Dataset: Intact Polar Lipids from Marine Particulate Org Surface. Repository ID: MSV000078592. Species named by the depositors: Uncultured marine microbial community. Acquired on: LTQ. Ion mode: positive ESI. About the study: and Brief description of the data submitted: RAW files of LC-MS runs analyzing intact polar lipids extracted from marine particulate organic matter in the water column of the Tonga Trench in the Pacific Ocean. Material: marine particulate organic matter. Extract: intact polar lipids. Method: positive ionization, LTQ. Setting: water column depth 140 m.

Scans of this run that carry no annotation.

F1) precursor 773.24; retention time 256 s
1) 313.211: 14
2) 469.397: 11
3) 561.416: 14
4) 575.468: 10
5) 579.323: 51
6) 593.474: 13
7) 597.357: 15
8) 621.355: 14
9) 639.341: 48
10) 657.347: 16
11) 681.398: 25
12) 695.291: 20
13) 737.404: 28
14) 755.346: 100

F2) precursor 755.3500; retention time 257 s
1) 377.335: 12
2) 427.317: 10
3) 505.319: 12
4) 523.441: 11
5) 547.294: 11
6) 561.383: 32
7) 579.334: 38
8) 621.428: 16
9) 639.376: 69
10) 657.308: 10
11) 663.477: 41
12) 677.363: 10
13) 695.450: 24
14) 737.393: 100

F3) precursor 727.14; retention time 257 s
1) 371.290: 8
2) 427.283: 8
3) 441.241: 7
4) 469.309: 9
5) 501.301: 9
6) 561.489: 16
7) 579.402: 66
8) 621.327: 23
9) 635.434: 14
10) 639.331: 89
11) 657.373: 30
12) 667.413: 35
13) 691.400: 8
14) 709.365: 100

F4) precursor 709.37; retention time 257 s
1) 357.082: 20
2) 371.249: 27
3) 409.153: 15
4) 487.585: 20
5) 505.309: 20
6) 529.292: 17
7) 543.414: 23
8) 561.334: 44
9) 579.386: 14
10) 617.238: 16
11) 621.294: 100
12) 639.324: 43
13) 649.458: 36
14) 691.511: 60

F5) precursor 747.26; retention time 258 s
1) 285.270: 24
2) 339.219: 25
3) 567.232: 44
4) 579.341: 43
5) 580.366: 49
6) 639.315: 43
7) 640.400: 46
8) 653.254: 24
9) 667.306: 22
10) 668.433: 18
11) 709.330: 27
12) 710.371: 24
13) 727.320: 100
14) 728.322: 81

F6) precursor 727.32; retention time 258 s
1) 287.232: 13
2) 377.449: 18
3) 523.359: 13
4) 561.252: 26
5) 579.408: 29
6) 580.454: 14
7) 621.423: 37
8) 635.353: 41
9) 639.289: 88
10) 640.447: 14
11) 667.416: 23
12) 668.387: 14
13) 709.427: 100
14) 710.544: 36

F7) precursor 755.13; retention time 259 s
1) 409.238: 6
2) 431.454: 8
3) 469.246: 7
4) 523.390: 6
5) 529.374: 6
6) 547.433: 5
7) 561.437: 15
8) 579.365: 38
9) 621.383: 20
10) 639.417: 87
11) 657.408: 14
12) 663.351: 17
13) 695.434: 30
14) 737.384: 100

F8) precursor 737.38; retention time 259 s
1) 260.155: 13
2) 409.323: 14
3) 499.163: 8
4) 505.342: 8
5) 561.293: 13
6) 585.185: 10
7) 621.366: 100
8) 639.459: 9
9) 645.262: 13
10) 677.679: 30
11) 681.384: 9
12) 708.842: 9
13) 718.750: 16
14) 719.630: 10

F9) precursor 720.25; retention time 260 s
1) 285.205: 71
2) 286.233: 49
3) 311.251: 41
4) 312.240: 32
5) 313.300: 23
6) 521.325: 7
7) 522.448: 30
8) 523.466: 25
9) 538.580: 12
10) 539.409: 38
11) 540.170: 100
12) 541.198: 12
13) 701.830: 23
14) 702.591: 11

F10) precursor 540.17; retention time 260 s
1) 167.090: 15
2) 212.228: 8
3) 237.042: 11
4) 238.105: 31
5) 285.279: 36
6) 286.211: 29
7) 311.210: 39
8) 312.359: 54
9) 466.444: 18
10) 522.257: 100

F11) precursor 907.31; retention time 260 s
1) 569.262: 11
2) 595.190: 6
3) 596.327: 5
4) 597.221: 23
5) 611.231: 79
6) 626.507: 8
7) 627.247: 100
8) 628.216: 70
9) 629.166: 99
10) 879.438: 8
11) 889.227: 46

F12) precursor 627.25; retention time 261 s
1) 539.139: 4
2) 551.210: 5
3) 567.109: 100
4) 568.204: 45
5) 577.180: 4
6) 578.262: 8
7) 595.154: 23
8) 596.290: 9
9) 599.157: 9
10) 600.284: 5

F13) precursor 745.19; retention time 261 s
1) 371.263: 13
2) 409.364: 13
3) 487.333: 14
4) 547.356: 13
5) 561.294: 21
6) 579.362: 69
7) 597.375: 22
8) 621.380: 16
9) 639.433: 59
10) 653.298: 32
11) 657.372: 19
12) 667.407: 30
13) 709.377: 32
14) 727.332: 100

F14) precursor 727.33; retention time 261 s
1) 361.253: 11
2) 377.235: 10
3) 487.242: 11
4) 505.459: 14
5) 561.361: 26
6) 578.816: 9
7) 579.457: 52
8) 597.357: 9
9) 621.335: 21
10) 635.407: 21
11) 639.387: 93
12) 657.304: 10
13) 667.332: 28
14) 709.346: 100

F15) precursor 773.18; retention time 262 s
1) 313.260: 26
2) 337.226: 13
3) 339.315: 11
4) 575.506: 15
5) 579.379: 38
6) 592.857: 21
7) 593.525: 13
8) 597.436: 13
9) 621.468: 12
10) 639.329: 39
11) 681.296: 21
12) 695.460: 15
13) 737.384: 27
14) 755.310: 100

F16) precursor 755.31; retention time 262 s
1) 287.285: 7
2) 329.179: 8
3) 345.292: 8
4) 365.318: 6
5) 523.463: 9
6) 547.449: 11
7) 561.391: 27
8) 579.475: 26
9) 621.349: 16
10) 639.410: 66
11) 663.362: 31
12) 677.569: 6
13) 695.459: 14
14) 737.403: 100

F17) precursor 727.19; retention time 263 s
1) 353.249: 5
2) 371.203: 6
3) 409.338: 7
4) 431.326: 9
5) 469.356: 7
6) 501.315: 8
7) 561.396: 21
8) 579.376: 57
9) 621.408: 28
10) 635.391: 14
11) 639.346: 100
12) 657.356: 25
13) 667.404: 44
14) 709.355: 89

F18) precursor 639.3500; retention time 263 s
1) 215.271: 5
2) 399.311: 5
3) 409.174: 6
4) 413.362: 6
5) 427.182: 6
6) 431.428: 13
7) 441.391: 7
8) 469.162: 12
9) 523.485: 8
10) 561.487: 7
11) 579.429: 100
12) 581.456: 7
13) 583.164: 10
14) 621.222: 20

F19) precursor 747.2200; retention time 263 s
1) 285.296: 14
2) 567.173: 25
3) 579.388: 35
4) 580.391: 25
5) 639.330: 39
6) 640.366: 24
7) 653.331: 25
8) 654.324: 14
9) 657.297: 14
10) 667.328: 18
11) 709.281: 25
12) 710.336: 16
13) 727.297: 100
14) 728.333: 62

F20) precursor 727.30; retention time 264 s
1) 301.288: 13
2) 505.407: 14
3) 523.400: 18
4) 561.272: 42
5) 579.490: 50
6) 580.471: 14
7) 621.467: 22
8) 635.450: 45
9) 639.420: 74
10) 640.432: 13
11) 649.422: 16
12) 667.419: 26
13) 709.395: 100
14) 710.467: 54

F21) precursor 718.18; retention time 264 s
1) 285.235: 81
2) 286.257: 26
3) 311.333: 100
4) 387.188: 22
5) 439.290: 19
6) 520.412: 25
7) 539.464: 39
8) 544.536: 24
9) 624.817: 20
10) 681.654: 23
11) 698.382: 23
12) 699.317: 27
13) 700.280: 52
14) 701.099: 45

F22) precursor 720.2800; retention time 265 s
1) 285.205: 80
2) 286.206: 47
3) 311.249: 40
4) 312.244: 43
5) 313.338: 10
6) 521.487: 8
7) 522.483: 30
8) 523.534: 11
9) 539.200: 40
10) 540.185: 100
11) 684.383: 6
12) 700.876: 5
13) 701.512: 6
14) 702.155: 8

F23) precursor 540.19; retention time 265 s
1) 211.177: 7
2) 229.185: 7
3) 230.214: 19
4) 238.268: 6
5) 255.311: 7
6) 285.211: 72
7) 286.160: 39
8) 310.753: 4
9) 312.290: 52
10) 521.292: 5
11) 522.491: 100

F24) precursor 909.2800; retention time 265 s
1) 597.204: 20
2) 598.244: 11
3) 599.222: 7
4) 611.197: 67
5) 612.269: 38
6) 613.238: 89
7) 628.299: 21
8) 629.168: 100
9) 630.217: 55
10) 631.193: 34
11) 889.328: 39
12) 890.278: 47
13) 891.322: 62
14) 892.343: 12

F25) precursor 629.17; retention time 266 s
1) 541.103: 13
2) 568.361: 27
3) 569.205: 100
4) 570.206: 49
5) 578.137: 15
6) 579.264: 15
7) 580.276: 25
8) 596.520: 14
9) 597.198: 93
10) 598.183: 29
11) 601.257: 24
12) 602.229: 9
13) 611.126: 56
14) 612.243: 11

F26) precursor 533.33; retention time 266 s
1) 505.291: 5
2) 514.237: 17
3) 515.280: 100
4) 516.277: 35

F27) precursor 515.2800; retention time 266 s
1) 442.232: 5
2) 456.184: 6
3) 470.271: 8
4) 471.238: 45
5) 472.257: 16
6) 485.172: 6
7) 486.239: 34
8) 487.266: 42
9) 488.385: 11
10) 499.222: 19
11) 500.236: 100
12) 501.295: 36

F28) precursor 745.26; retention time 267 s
1) 371.198: 12
2) 409.321: 15
3) 487.235: 13
4) 547.399: 14
5) 561.324: 18
6) 579.382: 69
7) 597.423: 17
8) 621.389: 18
9) 639.337: 58
10) 653.361: 29
11) 657.290: 23
12) 667.381: 26
13) 709.414: 30
14) 727.301: 100

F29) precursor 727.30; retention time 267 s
1) 361.175: 10
2) 371.290: 13
3) 377.204: 15
4) 409.116: 15
5) 505.372: 13
6) 523.336: 11
7) 561.363: 29
8) 579.339: 39
9) 621.359: 32
10) 635.179: 19
11) 639.423: 75
12) 657.274: 11
13) 667.321: 39
14) 709.456: 100

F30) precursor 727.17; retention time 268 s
1) 371.183: 8
2) 431.233: 7
3) 469.332: 11
4) 487.354: 7
5) 501.318: 9
6) 561.435: 19
7) 579.379: 59
8) 597.414: 8
9) 621.301: 19
10) 635.471: 9
11) 639.329: 100
12) 657.437: 22
13) 667.399: 34
14) 709.328: 75

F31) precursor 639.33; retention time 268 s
1) 311.195: 7
2) 321.216: 6
3) 407.321: 11
4) 423.073: 5
5) 425.507: 5
6) 427.265: 7
7) 431.208: 6
8) 455.131: 5
9) 523.323: 7
10) 561.328: 13
11) 579.406: 100
12) 581.501: 15
13) 583.456: 5
14) 621.348: 34

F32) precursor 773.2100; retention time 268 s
1) 313.285: 31
2) 337.276: 19
3) 561.440: 11
4) 575.470: 20
5) 579.335: 34
6) 592.454: 10
7) 593.293: 31
8) 597.263: 12
9) 639.343: 38
10) 657.461: 13
11) 681.359: 22
12) 695.401: 11
13) 737.446: 26
14) 755.351: 100

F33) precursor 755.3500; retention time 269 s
1) 329.237: 8
2) 353.313: 8
3) 371.282: 7
4) 431.254: 11
5) 523.312: 9
6) 547.277: 7
7) 561.342: 21
8) 579.493: 57
9) 621.486: 27
10) 639.431: 86
11) 663.372: 24
12) 677.480: 10
13) 695.411: 29
14) 737.395: 100

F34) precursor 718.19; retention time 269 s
1) 285.163: 100
2) 311.188: 69
3) 521.511: 41
4) 538.374: 11
5) 539.169: 84
6) 683.303: 4
7) 699.077: 4
8) 700.364: 10
9) 701.017: 6

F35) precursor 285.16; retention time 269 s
1) 80.998: 21
2) 85.072: 8
3) 89.016: 9
4) 95.008: 49
5) 97.075: 7
6) 101.083: 9
7) 102.955: 18
8) 109.096: 25
9) 110.983: 27
10) 123.080: 22
11) 137.086: 26
12) 193.054: 10
13) 211.207: 34
14) 229.161: 100

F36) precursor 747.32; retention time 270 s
1) 285.211: 41
2) 313.333: 31
3) 339.325: 40
4) 549.542: 23
5) 567.339: 80
6) 579.348: 29
7) 580.341: 62
8) 639.306: 23
9) 640.331: 58
10) 654.318: 32
11) 668.368: 27
12) 710.339: 28
13) 727.391: 64
14) 728.344: 100

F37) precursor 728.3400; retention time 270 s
1) 523.201: 22
2) 561.381: 22
3) 562.338: 35
4) 579.396: 38
5) 580.367: 39
6) 621.380: 19
7) 622.359: 25
8) 635.273: 53
9) 636.356: 36
10) 639.320: 85
11) 640.361: 62
12) 667.349: 23
13) 709.407: 96
14) 710.494: 100

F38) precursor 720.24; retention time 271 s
1) 285.220: 76
2) 286.275: 44
3) 311.205: 52
4) 312.229: 33
5) 521.426: 9
6) 522.431: 27
7) 538.408: 5
8) 539.059: 36
9) 540.004: 100
10) 684.452: 6
11) 700.753: 11
12) 701.396: 5
13) 702.090: 8

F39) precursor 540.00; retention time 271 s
1) 186.018: 3
2) 211.072: 8
3) 212.062: 4
4) 229.148: 11
5) 230.252: 5
6) 238.134: 5
7) 255.090: 6
8) 285.219: 85
9) 286.310: 20
10) 293.324: 5
11) 311.178: 100
12) 312.290: 56
13) 521.361: 30
14) 522.547: 86

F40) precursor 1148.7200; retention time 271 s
1) 527.300: 15
2) 722.091: 17
3) 867.809: 20
4) 869.587: 20
5) 911.469: 54
6) 953.275: 54
7) 1036.698: 21
8) 1103.862: 39
9) 1104.767: 95
10) 1105.862: 59
11) 1106.940: 100
12) 1117.148: 22
13) 1129.351: 47
14) 1130.375: 16

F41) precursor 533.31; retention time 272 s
1) 505.325: 4
2) 514.476: 23
3) 515.281: 100
4) 516.276: 38

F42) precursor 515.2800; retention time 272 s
1) 442.212: 5
2) 456.232: 7
3) 457.218: 3
4) 459.312: 3
5) 470.305: 7
6) 471.244: 41
7) 472.250: 13
8) 485.220: 5
9) 486.267: 34
10) 487.251: 39
11) 488.269: 10
12) 499.180: 16
13) 500.231: 100
14) 501.182: 37

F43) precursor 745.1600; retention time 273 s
1) 285.212: 13
2) 311.274: 17
3) 547.367: 19
4) 561.342: 19
5) 565.187: 30
6) 579.367: 63
7) 597.371: 17
8) 621.218: 14
9) 639.314: 52
10) 653.290: 29
11) 657.392: 19
12) 667.298: 24
13) 709.389: 33
14) 727.313: 100

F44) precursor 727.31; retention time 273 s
1) 207.133: 8
2) 317.250: 8
3) 371.159: 7
4) 523.349: 16
5) 547.272: 7
6) 561.321: 29
7) 579.458: 37
8) 621.430: 18
9) 635.428: 27
10) 639.407: 87
11) 649.444: 12
12) 657.417: 8
13) 667.295: 18
14) 709.420: 100

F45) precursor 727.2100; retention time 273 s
1) 353.206: 11
2) 469.233: 8
3) 487.240: 9
4) 501.330: 14
5) 561.283: 19
6) 579.405: 73
7) 597.304: 11
8) 621.350: 24
9) 635.323: 15
10) 639.294: 100
11) 649.361: 8
12) 657.274: 37
13) 667.464: 26
14) 709.302: 98

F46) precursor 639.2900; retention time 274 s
1) 315.277: 8
2) 333.393: 7
3) 353.260: 5
4) 381.098: 5
5) 409.165: 8
6) 419.367: 7
7) 427.283: 6
8) 469.162: 13
9) 487.490: 9
10) 561.470: 6
11) 579.433: 100
12) 581.312: 5
13) 603.336: 6
14) 621.446: 53

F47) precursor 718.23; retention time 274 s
1) 285.198: 100
2) 311.208: 74
3) 521.423: 40
4) 538.394: 15
5) 539.156: 79
6) 683.390: 6
7) 700.586: 11

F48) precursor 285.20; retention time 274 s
1) 81.026: 23
2) 83.032: 5
3) 93.041: 5
4) 95.010: 55
5) 97.026: 27
6) 99.134: 6
7) 103.001: 10
8) 109.009: 39
9) 111.055: 17
10) 123.006: 33
11) 137.049: 17
12) 193.095: 6
13) 211.200: 46
14) 229.145: 100

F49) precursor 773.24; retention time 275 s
1) 313.305: 23
2) 337.226: 15
3) 575.587: 18
4) 579.388: 33
5) 592.384: 8
6) 593.286: 30
7) 597.198: 10
8) 621.352: 9
9) 639.378: 35
10) 681.353: 24
11) 695.350: 14
12) 736.831: 8
13) 737.497: 23
14) 755.436: 100

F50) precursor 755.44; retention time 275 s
1) 377.336: 6
2) 395.308: 6
3) 399.184: 8
4) 423.433: 7
5) 525.204: 7
6) 561.288: 15
7) 579.524: 15
8) 597.461: 10
9) 621.347: 14
10) 639.429: 60
11) 663.263: 25
12) 677.445: 9
13) 695.442: 10
14) 737.468: 100

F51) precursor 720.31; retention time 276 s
1) 285.219: 51
2) 286.220: 38
3) 311.175: 39
4) 312.194: 33
5) 521.564: 6
6) 522.496: 23
7) 538.953: 16
8) 540.029: 100
9) 684.351: 5
10) 701.063: 4
11) 701.839: 9

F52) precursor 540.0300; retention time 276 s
1) 211.195: 10
2) 212.050: 8
3) 229.186: 18
4) 237.262: 15
5) 255.233: 11
6) 285.207: 73
7) 286.265: 38
8) 294.338: 4
9) 311.185: 86
10) 312.194: 48
11) 521.442: 34
12) 522.497: 100

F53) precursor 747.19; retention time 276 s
1) 285.209: 36
2) 313.266: 21
3) 339.237: 31
4) 549.457: 22
5) 567.184: 58
6) 579.402: 39
7) 580.388: 35
8) 639.294: 40
9) 640.327: 34
10) 653.291: 29
11) 709.399: 25
12) 710.381: 21
13) 727.328: 100
14) 728.353: 66

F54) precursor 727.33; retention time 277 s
1) 301.301: 12
2) 377.219: 10
3) 523.343: 12
4) 561.312: 31
5) 579.380: 46
6) 621.373: 33
7) 635.292: 29
8) 636.287: 11
9) 639.345: 87
10) 640.475: 26
11) 657.330: 16
12) 667.410: 22
13) 709.498: 100
14) 710.474: 42

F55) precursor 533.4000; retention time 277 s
1) 505.282: 4
2) 514.457: 25
3) 515.282: 100
4) 516.262: 35

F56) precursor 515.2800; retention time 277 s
1) 442.221: 4
2) 456.271: 7
3) 459.352: 3
4) 470.246: 7
5) 471.201: 46
6) 472.232: 16
7) 485.173: 6
8) 486.194: 34
9) 487.277: 41
10) 488.248: 11
11) 498.242: 3
12) 499.228: 21
13) 500.215: 100
14) 501.225: 35

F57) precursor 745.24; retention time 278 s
1) 285.176: 30
2) 311.190: 29
3) 337.326: 13
4) 547.378: 28
5) 565.273: 42
6) 579.418: 52
7) 597.450: 14
8) 621.454: 13
9) 639.367: 44
10) 653.449: 24
11) 657.486: 14
12) 667.342: 20
13) 709.321: 31
14) 727.309: 100

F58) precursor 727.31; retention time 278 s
1) 301.141: 15
2) 361.176: 13
3) 371.202: 16
4) 377.152: 12
5) 407.465: 16
6) 441.436: 10
7) 561.449: 25
8) 579.506: 39
9) 621.546: 15
10) 635.388: 40
11) 639.439: 82
12) 649.589: 13
13) 667.462: 35
14) 709.360: 100

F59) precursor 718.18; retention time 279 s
1) 285.212: 100
2) 311.298: 76
3) 521.501: 35
4) 538.333: 8
5) 539.086: 83
6) 683.457: 4
7) 700.723: 11

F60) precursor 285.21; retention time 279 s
1) 81.065: 26
2) 83.024: 8
3) 89.027: 7
4) 95.006: 50
5) 97.087: 25
6) 98.983: 7
7) 102.924: 10
8) 109.013: 45
9) 111.101: 19
10) 123.125: 33
11) 137.109: 24
12) 193.127: 7
13) 211.146: 39
14) 229.148: 100

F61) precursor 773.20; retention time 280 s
1) 313.256: 28
2) 337.262: 12
3) 561.426: 17
4) 575.487: 17
5) 579.369: 46
6) 593.316: 33
7) 597.403: 14
8) 621.409: 14
9) 639.298: 44
10) 657.446: 19
11) 681.243: 24
12) 695.373: 16
13) 737.325: 32
14) 755.370: 100

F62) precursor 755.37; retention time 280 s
1) 261.069: 8
2) 329.188: 10
3) 371.292: 8
4) 487.238: 13
5) 505.379: 8
6) 523.184: 10
7) 561.446: 26
8) 579.429: 43
9) 621.413: 28
10) 639.432: 100
11) 663.435: 32
12) 677.488: 12
13) 695.457: 25
14) 737.438: 87

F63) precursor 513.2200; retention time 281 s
1) 454.264: 8
2) 457.346: 3
3) 469.179: 36
4) 470.242: 13
5) 483.143: 6
6) 484.223: 5
7) 485.244: 31
8) 486.327: 12
9) 498.182: 100
10) 499.298: 33
11) 513.225: 10

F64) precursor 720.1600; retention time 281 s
1) 285.192: 100
2) 286.302: 39
3) 311.241: 74
4) 312.247: 38
5) 521.443: 18
6) 522.440: 30
7) 538.463: 22
8) 539.227: 87
9) 540.126: 96
10) 683.344: 5
11) 684.557: 3
12) 699.637: 3
13) 700.724: 28
14) 701.788: 15

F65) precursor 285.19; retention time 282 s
1) 80.990: 28
2) 94.949: 58
3) 97.089: 16
4) 102.989: 11
5) 109.082: 40
6) 111.077: 26
7) 117.090: 12
8) 123.053: 40
9) 137.139: 16
10) 151.118: 11
11) 193.206: 7
12) 211.138: 36
13) 229.164: 100
14) 230.220: 17

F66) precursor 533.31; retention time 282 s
1) 505.259: 3
2) 514.223: 28
3) 515.253: 100
4) 516.239: 37

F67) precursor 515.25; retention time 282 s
1) 442.316: 5
2) 456.208: 7
3) 457.272: 3
4) 470.405: 15
5) 471.262: 43
6) 472.300: 15
7) 485.319: 7
8) 486.224: 36
9) 487.274: 40
10) 488.355: 10
11) 498.183: 4
12) 499.226: 35
13) 500.225: 100
14) 501.236: 35

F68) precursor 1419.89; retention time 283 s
1) 511.317: 61
2) 512.216: 32
3) 513.131: 50
4) 521.555: 100
5) 522.171: 24
6) 527.221: 29
7) 539.091: 86
8) 700.314: 40
9) 717.957: 88
10) 718.577: 46
11) 909.524: 22
12) 1286.222: 18
13) 1289.917: 37
14) 1351.883: 18

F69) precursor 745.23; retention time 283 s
1) 285.193: 52
2) 311.179: 57
3) 313.289: 20
4) 337.213: 31
5) 547.385: 51
6) 565.111: 96
7) 579.383: 59
8) 597.441: 16
9) 639.374: 40
10) 653.258: 31
11) 667.426: 17
12) 709.353: 35
13) 726.698: 20
14) 727.374: 100

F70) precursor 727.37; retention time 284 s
1) 331.377: 12
2) 337.405: 10
3) 360.933: 10
4) 377.274: 13
5) 431.328: 12
6) 523.332: 10
7) 547.415: 8
8) 561.499: 34
9) 579.351: 19
10) 621.469: 24
11) 635.380: 13
12) 639.258: 57
13) 667.505: 18
14) 709.376: 100

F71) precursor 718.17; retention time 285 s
1) 285.199: 100
2) 311.217: 75
3) 521.410: 37
4) 538.325: 8
5) 539.118: 84
6) 683.449: 5
7) 700.763: 11

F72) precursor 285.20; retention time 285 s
1) 81.004: 30
2) 82.988: 9
3) 85.025: 9
4) 89.024: 9
5) 94.995: 57
6) 97.012: 21
7) 102.993: 7
8) 108.992: 44
9) 110.990: 15
10) 123.100: 33
11) 137.084: 21
12) 151.034: 4
13) 211.162: 36
14) 229.209: 100

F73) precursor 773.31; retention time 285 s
1) 313.218: 11
2) 427.207: 10
3) 469.216: 14
4) 561.263: 14
5) 579.426: 60
6) 593.363: 9
7) 597.392: 17
8) 621.356: 15
9) 639.289: 52
10) 657.355: 19
11) 681.343: 23
12) 695.350: 20
13) 737.395: 29
14) 755.353: 100

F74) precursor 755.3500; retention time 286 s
1) 359.269: 6
2) 371.282: 9
3) 377.289: 7
4) 389.232: 10
5) 469.298: 11
6) 523.347: 11
7) 561.358: 22
8) 579.470: 43
9) 621.363: 26
10) 639.346: 93
11) 663.465: 29
12) 677.381: 14
13) 695.385: 23
14) 737.453: 100

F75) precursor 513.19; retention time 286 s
1) 454.167: 9
2) 457.233: 3
3) 469.243: 36
4) 470.277: 16
5) 483.169: 7
6) 484.322: 5
7) 485.242: 34
8) 486.194: 12
9) 497.418: 6
10) 498.245: 100
11) 499.306: 35

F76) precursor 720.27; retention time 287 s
1) 285.221: 72
2) 286.192: 49
3) 311.239: 55
4) 312.259: 40
5) 521.403: 9
6) 522.464: 30
7) 539.133: 70
8) 540.116: 100
9) 684.528: 6
10) 700.894: 10
11) 701.845: 10

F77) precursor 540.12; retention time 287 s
1) 211.141: 9
2) 212.142: 7
3) 219.186: 8
4) 229.134: 12
5) 230.255: 5
6) 237.129: 11
7) 238.106: 3
8) 256.043: 9
9) 285.156: 67
10) 286.252: 30
11) 311.319: 83
12) 312.334: 56
13) 521.404: 31
14) 522.517: 100

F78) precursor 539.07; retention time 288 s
1) 211.051: 15
2) 219.201: 7
3) 229.225: 18
4) 237.202: 11
5) 283.106: 9
6) 285.195: 58
7) 309.334: 7
8) 311.321: 82
9) 502.541: 8
10) 507.229: 7
11) 519.412: 15
12) 520.495: 33
13) 521.493: 100
14) 524.211: 7

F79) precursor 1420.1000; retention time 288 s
1) 504.286: 3
2) 511.335: 5
3) 521.478: 50
4) 538.557: 14
5) 539.320: 29
6) 611.280: 4
7) 683.506: 3
8) 700.133: 4
9) 700.926: 6
10) 718.127: 100
11) 719.368: 7
12) 872.503: 4
13) 888.326: 4
14) 1418.442: 5

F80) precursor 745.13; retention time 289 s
1) 285.234: 48
2) 311.219: 54
3) 313.343: 21
4) 337.311: 30
5) 547.357: 43
6) 561.484: 18
7) 565.184: 87
8) 566.249: 14
9) 579.330: 44
10) 639.437: 46
11) 653.373: 32
12) 667.417: 15
13) 709.370: 36
14) 727.412: 100

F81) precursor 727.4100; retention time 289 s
1) 241.213: 9
2) 345.165: 12
3) 361.166: 14
4) 429.146: 20
5) 503.262: 12
6) 561.286: 33
7) 575.374: 11
8) 579.400: 22
9) 621.391: 9
10) 635.565: 16
11) 639.381: 86
12) 649.462: 10
13) 667.435: 46
14) 709.375: 100

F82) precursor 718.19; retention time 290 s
1) 285.179: 100
2) 311.237: 74
3) 521.435: 40
4) 538.431: 17
5) 539.161: 81
6) 683.377: 5
7) 700.782: 8

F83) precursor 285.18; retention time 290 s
1) 81.044: 34
2) 83.066: 10
3) 89.018: 8
4) 95.008: 56
5) 97.014: 21
6) 98.941: 7
7) 103.027: 14
8) 108.992: 54
9) 111.077: 22
10) 123.067: 35
11) 137.032: 30
12) 193.121: 8
13) 211.115: 50
14) 229.223: 100

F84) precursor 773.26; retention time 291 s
1) 371.296: 12
2) 409.240: 9
3) 427.192: 9
4) 469.247: 14
5) 561.355: 16
6) 579.368: 62
7) 597.385: 21
8) 621.379: 15
9) 639.363: 56
10) 657.386: 17
11) 681.382: 24
12) 695.426: 19
13) 737.377: 32
14) 755.366: 100

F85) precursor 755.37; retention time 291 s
1) 389.179: 14
2) 469.354: 11
3) 505.410: 15
4) 523.362: 12
5) 543.492: 11
6) 547.394: 12
7) 561.448: 27
8) 579.426: 41
9) 621.359: 27
10) 639.394: 83
11) 657.213: 12
12) 663.444: 27
13) 695.402: 25
14) 737.450: 100

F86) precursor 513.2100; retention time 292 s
1) 454.231: 8
2) 469.294: 37
3) 470.291: 15
4) 483.278: 6
5) 484.358: 4
6) 485.267: 33
7) 486.230: 12
8) 498.171: 100
9) 499.189: 35

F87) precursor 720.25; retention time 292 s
1) 285.181: 74
2) 286.250: 42
3) 311.234: 48
4) 312.287: 36
5) 521.474: 13
6) 522.533: 28
7) 538.088: 5
8) 539.061: 53
9) 540.113: 100
10) 684.428: 4
11) 700.773: 12
12) 701.826: 10

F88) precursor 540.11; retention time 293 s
1) 211.161: 5
2) 212.182: 4
3) 219.038: 4
4) 229.213: 12
5) 230.166: 4
6) 237.178: 18
7) 255.157: 10
8) 256.016: 3
9) 285.214: 92
10) 286.168: 39
11) 311.285: 82
12) 312.332: 49
13) 521.434: 68
14) 522.434: 100

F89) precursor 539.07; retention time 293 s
1) 211.171: 12
2) 219.257: 11
3) 229.267: 18
4) 237.110: 10
5) 255.102: 4
6) 283.163: 4
7) 285.182: 62
8) 309.363: 4
9) 311.258: 70
10) 510.294: 6
11) 519.415: 16
12) 520.566: 22
13) 521.450: 100
14) 524.355: 4

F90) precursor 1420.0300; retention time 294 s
1) 521.438: 50
2) 538.282: 3
3) 539.070: 50
4) 700.900: 9
5) 718.087: 100

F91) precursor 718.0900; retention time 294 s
1) 285.207: 100
2) 311.236: 39
3) 521.742: 20
4) 538.844: 56
5) 539.535: 22
6) 700.905: 6
